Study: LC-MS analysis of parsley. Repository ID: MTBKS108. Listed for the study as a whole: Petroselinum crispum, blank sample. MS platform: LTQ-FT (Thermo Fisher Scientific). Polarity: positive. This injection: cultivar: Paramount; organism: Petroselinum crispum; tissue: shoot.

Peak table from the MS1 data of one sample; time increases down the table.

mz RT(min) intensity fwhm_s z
422.203 98.41 1.0e4 143 -
536.358 98.41 9.4e3 271 -
518.346 98.71 2.9e4 109 -
549.288 98.71 1.4e4 159 -
351.159 98.71 1.0e4 266 -
547.601 98.71 9.5e3 323 -
205.195 99.02 5.4e4 178 -
599.410 99.30 4.6e5 104 1
700.465 99.30 3.0e5 68 1
617.419 99.30 2.8e5 104 -
619.424 99.30 2.7e4 86 -
763.540 99.30 5.4e3 141 -
518.300 99.58 2.6e6 51 -
633.415 99.58 2.1e5 86 1
581.399 99.58 9.4e4 86 1
299.201 99.58 5.8e4 104 -
631.400 99.58 1.9e4 87 -
312.362 99.58 7.8e3 304 -
474.273 100.15 1.7e6 52 -
794.507 100.15 5.8e5 89 1
583.414 100.15 6.4e4 88 1
729.524 100.15 2.1e4 304 -
615.406 100.45 1.0e6 122 1
651.157 100.45 1.1e5 140 1
421.201 100.45 4.4e4 110 -
940.571 100.45 4.3e4 211 -
704.524 100.45 3.4e4 302 -
762.520 100.45 2.1e4 70 -
532.323 100.45 2.0e4 134 -
358.369 100.45 1.3e4 122 -
732.430 100.75 5.3e4 117 -
266.233 100.75 5.2e4 106 -
249.206 100.75 4.1e4 110 -
534.342 100.75 3.2e4 461 -
632.404 100.75 2.3e4 151 -
628.193 100.75 2.0e4 105 -
271.188 100.75 1.7e4 65 -
450.267 100.75 1.6e4 126 -
698.441 100.75 1.2e4 70 -
840.500 101.06 1.0e6 46 1
618.428 101.06 5.2e5 88 -
619.434 101.06 3.5e5 74 1
728.523 101.06 5.6e4 140 -
716.436 101.06 3.2e4 117 -
714.419 101.06 1.3e4 151 -
565.156 101.33 2.4e4 204 -
601.422 101.53 8.1e4 186 -
752.448 101.69 1.1e7 36 1
643.589 101.69 2.0e5 48 1
666.605 101.69 1.9e5 48 1
680.483 101.69 1.7e5 74 1
663.454 101.69 1.1e5 36 -
653.576 101.69 3.8e4 71 -
516.332 101.69 2.3e4 124 -
708.422 101.93 1.4e7 45 1
936.660 101.93 3.3e4 48 -
751.519 102.28 2.4e4 78 -
620.368 102.37 2.9e7 30 1
625.325 102.37 2.7e6 30 -
576.342 102.62 2.5e7 37 1
661.402 102.62 5.7e5 66 -
680.487 102.71 6.2e4 45 -
502.305 103.21 1.7e6 74 -
617.421 103.63 1.2e6 60 -
615.406 103.63 6.5e5 77 -
611.186 103.63 3.3e5 60 -
612.185 103.63 2.5e5 60 -
633.414 103.63 7.6e4 112 -
205.195 103.63 7.2e4 50 -
599.410 103.91 1.0e7 67 1
583.416 103.91 3.9e5 67 -
565.405 103.91 2.1e5 67 -
661.411 103.91 8.1e4 52 -
645.417 103.91 7.0e4 67 -
631.402 103.91 4.1e4 67 -
597.396 103.91 3.6e4 52 -
581.401 103.91 2.6e4 84 -
271.188 104.21 3.0e4 84 -
505.332 104.49 2.8e6 52 1
527.314 104.49 1.1e6 52 1
546.597 104.49 3.0e4 491 -
